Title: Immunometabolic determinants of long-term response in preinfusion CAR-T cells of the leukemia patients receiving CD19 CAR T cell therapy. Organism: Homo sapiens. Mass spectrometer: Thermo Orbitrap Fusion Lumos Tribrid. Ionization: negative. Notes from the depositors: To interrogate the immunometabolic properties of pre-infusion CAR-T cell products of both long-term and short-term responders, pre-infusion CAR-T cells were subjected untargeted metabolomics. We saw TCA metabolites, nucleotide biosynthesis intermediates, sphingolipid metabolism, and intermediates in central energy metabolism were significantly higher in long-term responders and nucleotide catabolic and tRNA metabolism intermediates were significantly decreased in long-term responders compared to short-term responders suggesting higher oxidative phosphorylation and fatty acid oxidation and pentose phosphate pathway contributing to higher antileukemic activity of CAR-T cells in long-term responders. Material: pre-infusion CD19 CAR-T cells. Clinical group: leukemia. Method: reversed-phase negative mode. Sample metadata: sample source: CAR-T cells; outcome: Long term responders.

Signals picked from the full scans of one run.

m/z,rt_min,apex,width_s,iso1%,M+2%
135.0507,12.94,7.9e4,17,-,-
202.0535,12.95,5.3e4,5,-,-
179.9364,12.96,4.8e4,139,-,-
420.8413,12.97,7.8e4,139,-,-
126.9052,12.98,1.5e5,6,-,-
352.8538,13.01,1.1e5,139,-,-
125.8733,13.03,1.5e5,8,-,-
128.0354,13.03,1.1e5,7,-,-
123.9466,13.03,8.9e4,31,-,-
111.0201,13.05,1.0e5,8,-,-
131.0352,13.06,7.2e4,69,-,-
126.9051,13.07,1.3e5,4,-,-
135.0507,13.09,8.2e4,13,-,-
123.9466,13.10,9.2e4,11,-,-
122.0249,13.10,8.9e4,55,-,-
202.0613,13.11,1.1e5,12,-,-
126.9051,13.14,1.3e5,8,-,-
125.8733,13.15,1.5e5,6,-,-
128.0354,13.17,1.0e5,9,-,-
122.0249,13.19,9.0e4,5,-,-
202.0552,13.23,5.7e4,29,-,-
117.0194,13.26,8.4e4,9,-,-
125.8733,13.28,1.4e5,5,-,-
225.8974,13.31,2.4e5,139,-,-
112.9993,13.34,2.1e5,139,-,-
111.0201,13.34,1.1e5,16,-,-
131.0351,13.34,7.9e4,20,-,-
126.9051,13.35,1.3e5,6,-,-
122.0249,13.35,9.7e4,5,-,-
202.0578,13.35,8.4e4,4,-,-
128.0354,13.36,1.0e5,8,-,-
227.8944,13.37,7.6e4,139,-,-
307.8561,13.39,1.1e5,139,-,-
123.9466,13.39,9.1e4,11,-,-
135.0507,13.39,7.9e4,7,-,-
125.8733,13.40,1.5e5,15,-,-
128.0354,13.42,9.4e4,8,-,-
111.0201,13.43,1.0e5,4,-,-
126.9052,13.44,1.2e5,5,-,-
117.0194,13.45,9.1e4,16,-,-
126.9051,13.47,1.3e5,2,-,-
129.0195,13.47,7.4e4,50,-,-
202.0576,13.49,5.8e4,8,-,-
201.6824,13.52,4.5e4,15,-,-
202.4726,13.55,4.5e4,6,-,-
126.9051,13.62,1.3e5,6,-,-
127.0151,13.62,9.8e4,85,-,-
122.0249,13.62,9.6e4,9,-,-
111.0201,13.63,1.0e5,16,-,-
128.0354,13.63,9.8e4,11,-,-
135.0507,13.63,8.2e4,36,-,-
122.0249,13.66,9.8e4,7,-,-
117.0194,13.69,9.4e4,4,-,-
202.0576,13.69,8.6e4,16,-,-
151.0709,13.71,3.1e5,142,-,-
125.8733,13.71,1.3e5,80,-,-
126.9051,13.72,1.1e5,3,-,-
123.9466,13.72,9.1e4,8,-,-
127.0150,13.73,9.9e4,8,-,-
126.9051,13.80,1.3e5,6,-,-
121.0296,13.80,5.6e4,148,-,-
131.0351,13.81,8.1e4,30,-,-
111.0201,13.83,1.0e5,11,-,-
161.0458,13.83,9.9e4,167,-,-
117.0194,13.83,9.2e4,9,-,-
202.0580,13.86,6.8e4,6,-,-
122.0248,13.87,9.7e4,5,-,-
121.0446,13.90,9.3e4,40,-,-
202.0900,13.98,1.6e5,59,-,-
117.0194,14.01,9.3e4,15,-,-
111.0201,14.02,1.0e5,13,-,-
135.0507,14.02,7.9e4,26,-,-
198.9375,14.03,2.3e5,139,-,-
123.9466,14.06,9.2e4,18,-,-
129.0195,14.08,7.4e4,44,-,-
126.9051,14.10,1.1e5,6,-,-
117.0194,14.14,9.6e4,3,-,-
202.0579,14.16,1.3e5,4,-,-
258.9158,14.16,5.8e4,139,-,-
122.0249,14.17,1.0e5,6,-,-
159.0665,14.17,4.8e4,171,-,-
123.9466,14.18,8.7e4,15,-,-
202.0994,14.20,5.4e4,8,-,-
202.0546,14.21,8.7e4,6,-,-
126.9051,14.22,1.2e5,6,-,-
117.0194,14.23,8.9e4,4,-,-
117.0194,14.26,9.0e4,3,-,-
102.9489,14.26,7.3e4,139,-,-
111.0201,14.27,1.0e5,16,-,-
123.9466,14.36,8.7e4,30,-,-
126.9051,14.37,1.0e5,6,-,-
122.0248,14.37,9.6e4,4,-,-
202.0575,14.37,7.9e4,6,-,-
117.0194,14.40,9.5e4,8,-,-
128.0354,14.41,9.7e4,10,-,-
201.6832,14.41,4.5e4,4,-,-
145.0508,14.43,7.4e4,172,-,-
151.0709,14.47,2.9e5,5,-,-
117.0194,14.47,1.0e5,7,-,-
135.0507,14.48,7.5e4,4,-,-
180.8998,14.50,7.3e4,138,-,-
126.9051,14.52,1.0e5,5,-,-
129.0195,14.53,7.4e4,24,-,-
128.0354,14.55,9.2e4,5,-,-
117.0194,14.57,1.0e5,3,-,-
111.0201,14.57,9.9e4,10,5,-
131.0351,14.57,8.4e4,47,-,-
135.0507,14.58,7.9e4,23,-,-
202.0580,14.60,1.1e5,6,-,-
111.0201,14.60,1.0e5,6,-,-
127.0150,14.60,9.5e4,3,-,-
151.0709,14.65,2.9e5,24,-,-
170.8711,14.68,5.5e4,138,-,-
117.0194,14.71,9.7e4,12,-,-
131.0351,14.71,8.1e4,12,-,-
164.8363,14.71,6.7e4,129,-,-
127.0150,14.77,9.8e4,13,7,-
187.8613,14.78,1.0e5,139,-,-
126.8811,14.78,4.9e4,138,-,-
111.0201,14.79,1.0e5,13,-,-
121.0446,14.79,9.9e4,19,-,-
129.9759,14.79,6.4e4,15,-,-
394.8908,14.80,5.2e4,139,-,-
160.8423,14.82,2.1e5,139,-,-
126.9051,14.86,1.0e5,5,-,-
123.9466,14.86,8.5e4,3,-,-
189.8583,14.88,6.5e4,139,-,-
326.9034,14.88,4.7e4,138,-,-
